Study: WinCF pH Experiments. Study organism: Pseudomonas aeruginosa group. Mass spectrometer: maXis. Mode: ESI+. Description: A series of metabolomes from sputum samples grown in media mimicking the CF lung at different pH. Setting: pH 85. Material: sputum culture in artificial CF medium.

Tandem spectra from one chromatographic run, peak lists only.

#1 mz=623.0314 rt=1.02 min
peaks = [(152.0605, 231), (216.9136, 216), (269.9337, 216), (291.9464, 201), (351.9594, 212), (353.9537, 193), (396.7621, 242), (414.9662, 227), (417.0339, 174), (424.1313, 205), (436.7550, 174), (444.0260, 246), (455.9804, 189), (457.9946, 246), (458.2329, 288), (476.9951, 216), (477.9849, 193), (478.0463, 171), (504.8544, 171), (510.9380, 250), (517.9987, 227), (540.0058, 614), (541.0032, 473), (541.0450, 284), (558.0788, 303), (598.1490, 258), (607.3826, 197), (623.0328, 1000)]

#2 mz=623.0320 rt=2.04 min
peaks = [(212.9120, 99), (245.9352, 93), (290.8259, 105), (331.9637, 134), (335.0494, 101), (348.9518, 117), (351.9508, 121), (353.9529, 130), (360.1165, 150), (393.9769, 186), (402.1404, 134), (409.9673, 93), (410.9338, 121), (435.9899, 113), (442.9240, 132), (449.9254, 103), (456.2892, 111), (456.4039, 95), (462.9459, 103), (477.9941, 204), (518.8619, 105), (535.7875, 99), (540.0103, 518), (558.0023, 140), (558.1057, 105), (602.5164, 140), (612.6048, 111), (623.0348, 1000)]

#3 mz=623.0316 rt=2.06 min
peaks = [(141.0527, 172), (148.0790, 138), (243.9475, 255), (247.9284, 135), (287.9519, 141), (290.9279, 122), (331.9460, 112), (345.9583, 159), (357.2332, 143), (365.1097, 143), (407.9739, 143), (413.9777, 138), (414.1037, 128), (414.9495, 117), (416.9563, 104), (430.0175, 120), (477.9889, 234), (478.9908, 156), (538.8293, 117), (540.0031, 474), (541.0117, 161), (559.0225, 107), (559.6336, 115), (561.7234, 146), (592.6866, 104), (620.4435, 112), (620.8644, 146), (623.0377, 1000)]

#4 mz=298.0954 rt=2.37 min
peaks = [(95.0630, 126), (112.0484, 92), (115.0861, 113), (133.0279, 130), (136.0619, 1000), (137.0703, 164), (151.1035, 118), (153.1236, 126), (156.1244, 88), (156.9799, 95), (162.0031, 139), (167.9725, 92), (184.1687, 92), (189.0892, 105), (191.0542, 59), (195.1451, 116), (200.9355, 116), (207.1109, 97), (209.0147, 118), (234.0802, 50), (264.9405, 95), (265.1735, 101), (268.0883, 48)]

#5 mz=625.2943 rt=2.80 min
peaks = [(112.0505, 84), (115.0882, 149), (116.0712, 106), (119.0866, 111), (147.0865, 92), (187.1041, 241), (187.1507, 114), (189.0865, 90), (207.0708, 109), (244.1278, 85), (270.1231, 89), (286.1395, 136), (305.0684, 104), (345.1309, 111), (349.2719, 102), (357.1794, 111), (383.1914, 89), (389.0901, 94), (411.6966, 114), (456.2222, 101), (490.0597, 89), (492.0663, 102), (530.1439, 92), (535.2825, 89), (577.3022, 82), (622.0278, 1000), (622.1236, 102), (623.0307, 558)]

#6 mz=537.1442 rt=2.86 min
peaks = [(126.0623, 56), (129.0997, 67), (170.0579, 59), (171.0877, 69), (187.7740, 81), (205.0190, 386), (206.0163, 58), (210.0131, 69), (223.0279, 955), (224.0337, 108), (225.0750, 70), (241.0381, 1000), (242.0420, 78), (251.1156, 62), (252.2920, 60), (259.0464, 137), (264.0547, 55), (283.0952, 57), (286.0898, 55), (320.0204, 76), (371.0787, 641), (372.0849, 140), (373.1184, 80), (375.0754, 76), (389.0832, 154), (408.1789, 64), (417.1758, 57), (502.2892, 63)]

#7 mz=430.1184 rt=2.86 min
peaks = [(98.1046, 124), (115.0520, 153), (116.0768, 164), (122.0704, 115), (129.1069, 138), (130.0822, 111), (181.0714, 166), (197.1216, 180), (205.0175, 526), (206.0651, 132), (220.9902, 120), (222.9775, 155), (223.0276, 1000), (241.0375, 665), (242.0389, 292), (259.0461, 224), (264.0535, 210), (264.1225, 126), (279.1523, 115), (282.0620, 216), (282.1194, 115), (283.0537, 130), (284.1146, 149), (300.2166, 145), (304.1594, 153), (345.0533, 143), (386.1744, 113), (413.3155, 113)]

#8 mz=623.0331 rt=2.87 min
peaks = [(112.0547, 254), (126.0579, 281), (127.0835, 312), (155.0804, 277), (173.1096, 321), (187.0909, 353), (223.0220, 317), (282.1093, 241), (308.9973, 312), (325.1437, 308), (344.0128, 277), (344.0755, 299), (346.0769, 272), (350.2979, 272), (393.3994, 312), (397.0589, 246), (413.0286, 241), (427.0632, 246), (457.0717, 254), (461.9037, 250), (477.0643, 241), (477.9829, 380), (494.0105, 241), (540.0165, 576), (541.0051, 393), (558.0111, 295), (558.2992, 241), (623.0311, 1000)]

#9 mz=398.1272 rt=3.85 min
peaks = [(102.0637, 104), (103.0501, 70), (105.0677, 71), (140.9868, 91), (144.9967, 81), (145.0302, 82), (170.1021, 92), (177.0338, 84), (182.0786, 82), (189.0224, 929), (190.0252, 78), (191.0542, 77), (193.0045, 98), (197.9794, 82), (204.1521, 87), (207.0341, 1000), (208.0347, 232), (212.9850, 84), (215.1955, 72), (225.0441, 648), (226.0468, 202), (242.0111, 81), (245.0760, 84), (248.0616, 190), (249.0567, 74), (250.0961, 80), (266.0693, 348), (341.1137, 82)]

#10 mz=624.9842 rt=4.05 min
peaks = [(301.0366, 83), (313.1550, 89), (313.8660, 86), (334.9077, 105), (373.0642, 83), (391.1313, 120), (393.9659, 89), (415.2814, 95), (424.1838, 94), (455.9817, 97), (458.9317, 116), (478.0063, 128), (525.9953, 137), (527.0068, 84), (529.9898, 152), (536.9000, 95), (538.8856, 142), (540.0073, 214), (556.9091, 111), (605.9470, 195), (607.9569, 577), (608.9636, 247), (609.9571, 302), (610.9576, 156), (619.9927, 84), (622.0268, 1000), (623.0304, 358), (623.0858, 95)]

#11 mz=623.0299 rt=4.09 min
peaks = [(142.9381, 169), (192.1076, 222), (217.0654, 149), (239.1832, 165), (272.1618, 149), (292.8328, 205), (309.6750, 215), (337.1631, 159), (339.1517, 192), (354.9034, 172), (359.0422, 218), (372.9527, 208), (408.1622, 165), (415.9701, 384), (427.0461, 212), (430.8708, 205), (449.1331, 182), (456.0114, 149), (457.9766, 179), (475.9006, 192), (477.9745, 225), (483.2531, 152), (495.9931, 162), (503.0906, 156), (540.0082, 679), (558.0220, 255), (620.8439, 212), (623.0375, 1000)]

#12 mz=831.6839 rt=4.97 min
peaks = [(163.0620, 120), (172.0334, 94), (177.0439, 103), (184.0718, 1000), (190.1646, 101), (225.0328, 94), (301.8853, 92), (342.1343, 145), (351.2130, 109), (391.1781, 103), (457.1175, 130), (464.9367, 151), (477.2717, 107), (495.1323, 107), (509.8993, 101), (512.9561, 84), (527.0944, 105), (590.7612, 107), (593.8333, 113), (601.0776, 105), (609.0771, 101), (610.7954, 86), (615.9252, 92), (647.5844, 86), (681.3595, 94), (687.1260, 109), (689.6868, 136), (695.2315, 105)]

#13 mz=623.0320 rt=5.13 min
peaks = [(132.0984, 166), (133.8221, 136), (139.0671, 144), (145.9962, 141), (164.9204, 130), (208.1130, 158), (208.1388, 168), (244.2858, 179), (287.1696, 160), (332.9461, 168), (336.1019, 147), (338.9467, 144), (355.2931, 139), (360.2184, 152), (365.2955, 193), (387.9493, 174), (409.4041, 212), (413.9790, 247), (436.1810, 141), (477.9902, 369), (489.1616, 139), (493.7888, 133), (512.9384, 168), (519.2018, 152), (540.0151, 312), (558.5943, 136), (579.5673, 171), (623.0330, 1000)]

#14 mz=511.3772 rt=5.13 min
peaks = [(104.0692, 692), (135.0827, 178), (135.1152, 203), (165.0838, 175), (186.1139, 231), (187.1115, 495), (199.0797, 182), (209.1345, 308), (214.1471, 197), (214.2048, 206), (227.1774, 292), (240.9758, 203), (266.2002, 175), (285.0513, 178), (287.1831, 191), (295.2052, 197), (307.1685, 255), (319.2401, 471), (320.2401, 283), (335.2715, 188), (337.2495, 843), (338.1567, 194), (338.2576, 249), (420.0180, 222), (423.3039, 197), (433.0398, 255), (440.3129, 1000), (441.0894, 182)]

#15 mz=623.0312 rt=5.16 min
peaks = [(136.0713, 150), (208.1100, 179), (283.0347, 167), (290.9211, 207), (291.9731, 173), (317.1746, 158), (317.2064, 187), (329.0008, 164), (333.0007, 161), (351.0943, 141), (355.0161, 161), (376.2270, 182), (393.9631, 156), (409.1722, 343), (437.1898, 153), (443.1671, 207), (445.2702, 161), (453.2333, 141), (477.9802, 409), (482.0307, 161), (494.0453, 190), (497.0898, 167), (504.9117, 147), (540.0072, 415), (545.0160, 150), (558.0120, 257), (620.9335, 167), (623.0347, 1000)]

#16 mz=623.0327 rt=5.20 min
peaks = [(155.0084, 204), (176.0615, 225), (203.0568, 221), (207.1763, 208), (231.1058, 312), (263.0473, 242), (265.1439, 233), (283.0278, 300), (292.9179, 212), (336.9515, 258), (356.0053, 250), (362.8755, 196), (381.2946, 200), (393.9769, 263), (405.1237, 221), (415.2123, 225), (426.0443, 229), (430.3881, 200), (437.1945, 200), (476.2129, 229), (477.9872, 338), (520.4390, 196), (520.9878, 200), (525.9178, 217), (540.0001, 450), (540.9970, 350), (602.0140, 233), (623.0344, 1000)]

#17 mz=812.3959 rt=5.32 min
peaks = [(86.0135, 52), (109.1012, 41), (141.0905, 41), (161.1489, 41), (181.1595, 47), (184.0735, 178), (200.2371, 42), (260.9883, 42), (281.2491, 98), (282.2227, 45), (298.2763, 363), (299.2750, 160), (303.2281, 1000), (304.2317, 191), (305.2348, 58), (316.2770, 69), (322.2466, 42), (335.1528, 43), (337.1967, 58), (401.1964, 54), (417.1617, 427), (417.2639, 44), (418.1667, 115), (435.1709, 166), (436.1688, 73), (437.1859, 45), (438.1961, 50), (720.2663, 41)]

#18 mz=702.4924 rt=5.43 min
peaks = [(168.2171, 44), (184.0734, 310), (257.1519, 61), (269.1794, 47), (282.1424, 55), (283.1483, 44), (286.2706, 44), (288.2892, 1000), (289.2930, 308), (303.2271, 61), (310.2666, 43), (344.8867, 49), (366.7446, 52), (429.1974, 54), (437.1947, 78), (453.1654, 48), (473.1122, 47), (529.1002, 60), (542.3368, 43), (580.0127, 41)]

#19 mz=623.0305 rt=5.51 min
peaks = [(130.9291, 360), (133.0896, 325), (140.0699, 256), (177.0097, 296), (198.2225, 261), (231.1210, 271), (249.1643, 300), (251.1216, 345), (283.0179, 246), (283.2755, 266), (288.9376, 320), (307.0537, 251), (310.2751, 266), (335.2206, 251), (338.1130, 261), (341.3041, 364), (352.0633, 286), (409.1760, 374), (410.1789, 458), (457.9811, 566), (468.2305, 251), (475.9962, 256), (477.3938, 281), (505.2020, 281), (520.2624, 291), (540.0017, 995), (618.1923, 286), (623.0320, 1000)]

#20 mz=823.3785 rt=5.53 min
peaks = [(184.0724, 236), (198.8696, 112), (277.1397, 131), (292.2959, 138), (299.1393, 157), (318.3014, 150), (386.3616, 117), (407.2634, 110), (409.1697, 136), (410.1770, 117), (413.1495, 174), (425.1630, 134), (428.0658, 172), (436.7503, 122), (437.1917, 1000), (437.2445, 212), (438.1264, 141), (438.1929, 227), (439.2026, 112), (461.9204, 136), (470.1639, 112), (494.7570, 150), (508.2450, 126), (543.1660, 129), (543.3189, 119), (590.9650, 115), (631.3043, 115), (634.4097, 124)]

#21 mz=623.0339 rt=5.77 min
peaks = [(104.1062, 335), (117.0714, 308), (129.0708, 303), (130.0551, 286), (155.0137, 384), (173.1254, 297), (184.0690, 281), (265.1639, 389), (271.2417, 319), (283.0251, 335), (286.3152, 292), (307.2407, 470), (321.2451, 659), (337.2224, 292), (339.1562, 335), (340.9780, 303), (343.3202, 330), (361.2707, 411), (421.2257, 324), (437.1914, 795), (466.9633, 389), (477.9914, 286), (484.3648, 297), (485.0038, 286), (540.0170, 362), (605.1605, 330), (620.4393, 286), (623.0374, 1000)]

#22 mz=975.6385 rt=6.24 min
peaks = [(69.9390, 149), (106.0477, 123), (184.0707, 318), (294.0995, 112), (315.7632, 116), (321.2420, 138), (341.0358, 112), (397.7158, 125), (419.2807, 116), (436.2791, 206), (454.2923, 419), (455.3034, 164), (455.3704, 143), (478.3232, 125), (483.4758, 127), (496.3376, 572), (497.3444, 195), (498.2644, 132), (518.3161, 276), (519.3275, 232), (522.3575, 1000), (523.3603, 395), (526.2960, 123), (544.3433, 217), (560.3122, 125), (610.1373, 154), (618.4092, 116), (830.3751, 116)]

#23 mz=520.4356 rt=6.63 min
peaks = [(78.8945, 61), (104.1065, 309), (125.0008, 65), (149.0244, 117), (163.0140, 48), (172.0544, 41), (184.0713, 1000), (193.8169, 48), (210.0763, 55), (215.9891, 60), (227.1971, 42), (240.1250, 41), (241.1025, 44), (242.2844, 895), (243.1253, 44), (243.2884, 259), (278.2825, 46), (279.1719, 48), (301.1413, 99), (318.1346, 60), (339.2795, 43), (341.3212, 52), (342.3074, 56), (349.1786, 54), (350.2752, 41), (353.0038, 44), (360.3318, 53), (361.9750, 48)]

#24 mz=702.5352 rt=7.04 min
peaks = [(133.0861, 154), (177.1124, 131), (184.0728, 1000), (185.0755, 76), (503.3071, 66)]

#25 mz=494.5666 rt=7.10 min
peaks = [(109.1009, 106), (115.0771, 82), (121.0968, 87), (129.1358, 96), (133.0841, 252), (164.9329, 85), (173.0788, 99), (174.1908, 133), (177.1099, 157), (184.0494, 101), (184.0736, 85), (247.1083, 87), (263.2307, 99), (270.3214, 111), (279.1945, 96), (300.2914, 96), (305.3035, 101), (308.3013, 106), (322.2315, 90), (339.2207, 87), (353.3467, 118), (355.2079, 106), (355.3127, 99), (356.3160, 90), (391.2051, 89), (427.8385, 125), (431.3199, 94), (494.5640, 1000)]

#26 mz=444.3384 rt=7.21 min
peaks = [(110.0834, 95), (111.0616, 134), (123.1193, 192), (127.0395, 128), (142.9026, 101), (156.1352, 104), (158.0876, 99), (159.0262, 97), (173.1330, 121), (177.0918, 123), (184.0726, 158), (202.0414, 93), (215.1632, 95), (216.9778, 106), (231.0789, 104), (259.2859, 132), (272.1949, 106), (273.1698, 139), (276.0422, 103), (310.9956, 99), (320.2017, 145), (321.1628, 106), (339.2301, 124), (342.2394, 93), (380.1741, 119), (419.9818, 106), (430.9290, 117), (444.3391, 1000)]

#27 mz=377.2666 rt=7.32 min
peaks = [(107.0860, 667), (109.0636, 712), (117.0730, 575), (119.0820, 552), (121.0969, 586), (124.0879, 609), (129.0704, 506), (136.1151, 529), (155.0082, 609), (161.0729, 552), (164.1476, 724), (175.1577, 632), (182.0834, 586), (184.0758, 667), (209.1090, 655), (213.0859, 678), (215.1248, 586), (223.0778, 712), (238.1603, 506), (260.2079, 712), (263.2631, 712), (276.7852, 563), (315.1910, 517), (321.2440, 919), (337.2085, 1000), (337.3124, 621), (355.2177, 517), (375.2822, 667)]

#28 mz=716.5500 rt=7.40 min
peaks = [(125.0017, 44), (133.0849, 198), (177.1108, 118), (184.0725, 1000), (185.0755, 87), (221.1339, 47), (239.2310, 50), (459.2846, 53), (504.3013, 51), (573.4869, 47), (575.5048, 59), (577.5177, 170), (578.5231, 121), (659.2928, 61)]

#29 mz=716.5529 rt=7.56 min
peaks = [(133.0863, 152), (177.1116, 100), (184.0729, 1000), (185.0745, 66), (221.1369, 45), (265.1701, 42), (309.1951, 54), (327.2025, 42), (574.5020, 43), (575.5067, 89), (577.5179, 209), (578.5210, 100)]

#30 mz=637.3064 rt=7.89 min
peaks = [(108.0880, 139), (164.9329, 146), (184.0745, 339), (187.1230, 137), (239.0415, 150), (263.1309, 191), (295.1104, 262), (320.3325, 155), (322.2423, 126), (335.2729, 152), (337.0215, 220), (337.2246, 132), (339.1842, 144), (346.2645, 137), (365.3216, 132), (367.2009, 128), (370.2737, 132), (406.2443, 135), (469.1067, 161), (495.4002, 289), (496.4748, 148), (525.1781, 464), (526.1791, 141), (527.1852, 139), (581.2411, 1000), (582.2424, 585), (583.2469, 152), (637.3090, 260)]

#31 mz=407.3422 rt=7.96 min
peaks = [(104.1099, 62), (124.0813, 49), (125.0010, 62), (130.1204, 49), (131.0472, 55), (143.0093, 60), (144.0786, 47), (149.0139, 47), (151.9939, 75), (172.1715, 56), (182.0777, 49), (183.8851, 63), (184.0735, 221), (185.0767, 61), (186.9192, 50), (191.0208, 48), (227.1998, 71), (235.1331, 54), (264.2721, 101), (300.2504, 53), (323.2245, 50), (338.3319, 49), (339.2147, 67), (350.2451, 49), (366.6870, 53), (369.2380, 49), (405.4116, 60), (407.3421, 1000)]

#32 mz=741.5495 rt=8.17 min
peaks = [(133.1011, 85), (137.9583, 66), (179.1052, 71), (184.0039, 83), (184.0728, 1000), (184.9570, 97), (185.0750, 106), (187.0810, 122), (313.3134, 65), (341.3042, 69), (344.8388, 66), (347.2868, 67), (373.2946, 67), (537.5239, 65), (537.5654, 101), (558.4883, 67), (599.5105, 214), (599.5831, 88), (601.5120, 71), (602.5160, 65), (603.5308, 309), (604.5336, 336), (605.5491, 92), (681.5004, 82), (682.4694, 127), (683.4927, 125), (684.4354, 67), (684.5011, 97)]

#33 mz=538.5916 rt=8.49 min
peaks = [(138.0352, 106), (149.0989, 121), (177.1102, 102), (184.0725, 183), (184.1737, 104), (220.0894, 104), (225.0657, 96), (228.2229, 129), (240.1988, 106), (254.1362, 95), (256.2711, 189), (269.2999, 113), (282.3142, 312), (286.3070, 95), (372.2313, 106), (395.3766, 100), (397.2642, 112), (397.3837, 95), (398.3610, 134), (411.1072, 115), (448.8382, 102), (455.4659, 127), (458.3042, 100), (520.5744, 170), (521.6036, 121), (535.6127, 110), (536.5745, 490), (538.5919, 1000)]

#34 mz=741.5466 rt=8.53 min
peaks = [(124.9997, 191), (127.0146, 146), (146.9826, 206), (164.0014, 107), (173.1328, 111), (184.0736, 1000), (184.1035, 118), (186.0804, 109), (189.1298, 101), (223.1759, 109), (286.3145, 126), (313.2783, 173), (314.2885, 135), (336.1832, 126), (347.3087, 109), (366.1392, 116), (468.5226, 120), (494.5707, 104), (560.5078, 104), (599.5063, 232), (600.5106, 362), (601.5129, 156), (603.5389, 565), (604.5428, 163), (666.4860, 111), (682.4802, 104), (687.4596, 109), (741.5512, 211)]

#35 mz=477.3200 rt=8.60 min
peaks = [(107.0507, 231), (123.1174, 189), (125.0592, 388), (127.0433, 167), (140.0693, 288), (145.0509, 210), (153.0528, 1000), (153.0810, 310), (154.0614, 228), (155.0078, 189), (168.1004, 210), (171.0609, 256), (172.0693, 235), (178.0525, 167), (225.1454, 171), (267.2315, 199), (284.2587, 253), (284.3224, 271), (293.2945, 199), (362.2269, 167), (363.3552, 189), (365.1902, 196), (417.2870, 214), (419.3118, 164), (433.3608, 199), (436.7399, 182), (475.3959, 189), (477.3134, 790)]

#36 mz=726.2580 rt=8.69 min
peaks = [(98.9843, 97), (135.0017, 204), (137.1373, 87), (146.9823, 89), (181.0467, 92), (184.0696, 163), (185.0746, 87), (204.0803, 87), (326.3336, 117), (344.1442, 87), (346.1532, 98), (361.2408, 89), (435.3667, 97), (458.2267, 94), (463.3129, 94), (542.4976, 212), (543.5152, 209), (545.4659, 103), (589.5701, 101), (666.4831, 456), (668.5128, 141), (682.5004, 87), (683.2330, 1000), (684.2306, 385), (684.3495, 100), (685.2357, 688), (686.2343, 252), (703.5732, 94)]

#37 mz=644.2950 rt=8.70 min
peaks = [(127.0345, 73), (131.0720, 97), (135.0016, 97), (147.1220, 89), (165.1165, 81), (171.0592, 74), (174.1356, 84), (221.1547, 77), (223.0982, 74), (236.0479, 80), (245.0593, 77), (262.1407, 115), (265.1043, 85), (280.1507, 74), (281.1440, 170), (282.2784, 78), (317.1805, 150), (317.2088, 80), (325.1351, 101), (349.3037, 76), (360.2513, 87), (386.9504, 108), (439.0074, 78), (524.6042, 74), (540.6559, 85), (568.2653, 76), (642.6118, 96), (644.2908, 1000)]

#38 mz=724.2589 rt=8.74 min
peaks = [(125.0022, 68), (184.0723, 1000), (185.0760, 125), (186.0781, 64), (335.2182, 55), (362.2084, 41), (413.2614, 52), (491.3711, 42), (542.4954, 40), (549.5342, 51), (621.3129, 52), (666.4855, 94), (667.4877, 61), (683.2295, 515), (683.3029, 50), (684.2333, 139), (685.2309, 192)]

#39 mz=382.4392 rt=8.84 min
peaks = [(95.0879, 95), (96.0439, 92), (99.0456, 64), (106.0742, 71), (109.1001, 81), (111.1157, 69), (122.1007, 85), (123.1176, 88), (127.0418, 88), (130.1570, 90), (147.1198, 90), (158.1960, 88), (159.1149, 124), (159.1937, 68), (184.0702, 76), (186.1886, 106), (199.1438, 76), (205.1893, 62), (214.1869, 71), (232.0703, 68), (265.2567, 61), (270.3115, 65), (273.2051, 100), (281.3109, 58), (296.3327, 58), (324.3151, 69), (329.2596, 102), (382.4399, 1000)]

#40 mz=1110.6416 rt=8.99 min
peaks = [(423.3881, 55), (449.0850, 54), (473.3175, 385), (473.3870, 46), (474.3170, 163), (476.3282, 54), (486.3518, 158), (487.3597, 61), (488.3832, 50), (490.2638, 47), (492.5596, 47), (493.2957, 47), (494.3607, 103), (494.5159, 63), (494.5628, 1000), (495.2962, 151), (495.5645, 315), (573.2607, 58), (604.5897, 47), (605.6036, 49), (606.5806, 57), (621.3035, 55), (726.5535, 51), (756.5452, 60), (780.5355, 79), (782.5695, 88), (783.5615, 73), (810.5768, 71)]

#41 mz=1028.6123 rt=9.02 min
peaks = [(113.1343, 140), (132.0982, 105), (247.1239, 97), (388.7124, 105), (391.2823, 234), (403.2347, 103), (405.2946, 172), (405.3452, 165), (407.2182, 102), (407.2606, 112), (411.2153, 151), (412.3755, 114), (413.2624, 737), (494.5690, 158), (502.5281, 112), (510.5569, 103), (520.5142, 211), (521.5056, 168), (522.5095, 125), (566.2585, 106), (587.8410, 97), (621.3077, 1000), (622.3145, 428), (623.3137, 148), (640.3500, 134), (643.2881, 349), (659.2568, 198), (660.2680, 115)]

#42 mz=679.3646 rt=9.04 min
peaks = [(175.0344, 96), (184.0708, 107), (185.1381, 116), (193.0416, 148), (206.0363, 100), (215.1441, 116), (216.1475, 159), (223.0546, 163), (232.1436, 126), (241.1901, 154), (243.1741, 240), (271.2069, 656), (279.1134, 333), (326.3452, 102), (335.1772, 573), (453.1183, 226), (509.1844, 1000), (510.1874, 483), (537.5339, 135), (537.5699, 102), (539.5192, 118), (565.2483, 581), (567.2549, 100), (621.3085, 353), (621.3966, 118), (622.3200, 159), (622.4054, 107), (643.2983, 273)]

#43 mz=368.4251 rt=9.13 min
peaks = [(109.1052, 98), (115.0475, 115), (162.1065, 71), (173.0753, 40), (184.0712, 46), (191.1830, 60), (201.1831, 33), (227.7516, 37), (247.2431, 87), (261.9073, 47), (264.2706, 54), (264.3223, 75), (266.2812, 40), (283.2820, 82), (300.3091, 71), (312.3217, 57), (313.3272, 85), (322.1570, 69), (324.3226, 61), (324.3457, 86), (326.0327, 83), (326.3293, 68), (326.3665, 86), (329.1123, 100), (338.3431, 47), (353.3510, 51), (366.3275, 83), (368.4254, 1000)]

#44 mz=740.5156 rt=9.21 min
peaks = [(120.9665, 128), (133.0982, 78), (164.0072, 140), (165.0117, 71), (178.9901, 71), (184.0719, 1000), (185.0757, 127), (186.0764, 176), (228.1680, 87), (239.2347, 70), (301.1457, 76), (313.2688, 94), (330.2720, 83), (337.2695, 122), (364.2236, 70), (481.5182, 68), (542.4901, 71), (559.4664, 121), (575.5174, 69), (595.8628, 68), (599.5063, 394), (600.5029, 249), (601.5118, 194), (602.5112, 66), (603.5315, 365), (666.4958, 69), (695.4775, 75), (736.5885, 70)]

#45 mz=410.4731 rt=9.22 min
peaks = [(97.0637, 76), (109.1032, 75), (118.0886, 85), (126.1358, 78), (135.9646, 62), (137.1353, 60), (141.1376, 101), (156.1415, 71), (158.1525, 86), (174.1571, 61), (184.0702, 115), (185.0759, 62), (187.2266, 67), (196.2070, 79), (214.2493, 81), (215.2535, 67), (229.7420, 64), (236.7761, 71), (242.2815, 92), (264.2733, 83), (274.2516, 79), (277.2885, 93), (292.2957, 55), (325.1684, 69), (348.3247, 60), (350.3496, 59), (393.3989, 59), (410.4740, 1000)]

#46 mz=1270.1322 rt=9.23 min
peaks = [(184.0705, 377), (352.3654, 134), (376.3001, 165), (382.1919, 115), (410.4748, 162), (413.2705, 115), (415.3218, 115), (465.1342, 136), (512.5829, 123), (703.5858, 196), (734.5797, 118), (751.9437, 149), (757.5445, 152), (758.5743, 414), (759.5611, 236), (760.5854, 1000), (761.5855, 312), (762.5870, 278), (762.6654, 120), (763.5876, 126), (777.5095, 131), (782.4003, 123), (787.6048, 251), (795.5775, 123), (840.5339, 134), (879.5839, 149), (907.7860, 188), (1245.5542, 144)]

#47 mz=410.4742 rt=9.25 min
peaks = [(109.0972, 57), (114.0904, 48), (125.0002, 69), (137.1284, 51), (151.1134, 51), (154.9643, 60), (158.1579, 61), (158.1943, 59), (160.1314, 66), (174.1602, 70), (184.0714, 123), (186.2194, 76), (236.2357, 55), (242.2870, 52), (270.3228, 48), (271.2092, 47), (277.2959, 52), (292.2999, 49), (312.1892, 47), (334.2287, 63), (335.2979, 60), (352.1350, 64), (368.3881, 49), (379.3110, 62), (380.2446, 47), (394.4060, 50), (408.7419, 48), (410.4732, 1000)]

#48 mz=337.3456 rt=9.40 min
peaks = [(95.0860, 655), (97.1047, 770), (110.1103, 942), (127.0930, 425), (132.0781, 759), (144.1334, 506), (146.0753, 701), (153.0912, 632), (155.1147, 529), (165.1500, 563), (167.1486, 483), (172.0984, 1000), (181.1538, 483), (207.1360, 368), (213.1207, 828), (224.1300, 736), (242.2486, 759), (254.1385, 655), (263.1374, 529), (269.2964, 563), (270.3174, 517), (275.1407, 644), (278.1395, 391), (296.1722, 529), (297.1548, 655), (299.1559, 494), (300.7982, 460), (335.3293, 816)]

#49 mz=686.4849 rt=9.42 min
peaks = [(117.0992, 106), (120.0778, 130), (124.0859, 121), (176.0933, 128), (178.0825, 125), (223.0961, 141), (233.0798, 113), (235.1670, 123), (251.0902, 550), (252.0993, 180), (265.1409, 119), (269.1026, 1000), (270.1041, 433), (270.3058, 123), (277.2192, 130), (290.1825, 108), (308.1494, 279), (313.1516, 104), (325.1613, 253), (326.1674, 167), (358.1919, 113), (373.2372, 102), (382.1183, 99), (383.2344, 104), (511.3554, 115), (519.3608, 169), (549.4962, 364), (561.4973, 112)]

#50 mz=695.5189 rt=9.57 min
peaks = [(109.0967, 58), (117.0904, 81), (121.1078, 79), (155.0800, 67), (173.1300, 56), (175.1340, 90), (184.0716, 144), (185.0741, 57), (217.0651, 60), (228.1314, 61), (257.2057, 69), (264.2865, 58), (266.2549, 58), (279.2710, 58), (292.1513, 77), (293.1645, 70), (302.1406, 101), (320.1492, 1000), (321.1503, 164), (321.3223, 58), (338.1562, 60), (376.2080, 92), (391.2524, 59), (394.2188, 72), (397.1963, 61), (449.7815, 64), (551.5145, 86), (693.6201, 62)]

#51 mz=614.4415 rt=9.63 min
peaks = [(104.1064, 137), (137.0847, 124), (165.0590, 128), (174.1054, 131), (174.1290, 116), (205.1223, 116), (206.1485, 130), (221.0824, 116), (246.1390, 111), (246.1733, 130), (258.1453, 113), (262.2593, 116), (276.1225, 124), (277.2136, 124), (325.1626, 98), (336.0742, 120), (365.6543, 113), (375.4230, 118), (412.3514, 118), (469.3514, 107), (482.4123, 101), (502.3198, 287), (504.3198, 101), (591.0976, 101), (597.4894, 111), (612.6422, 210), (612.6865, 130), (614.4402, 1000)]
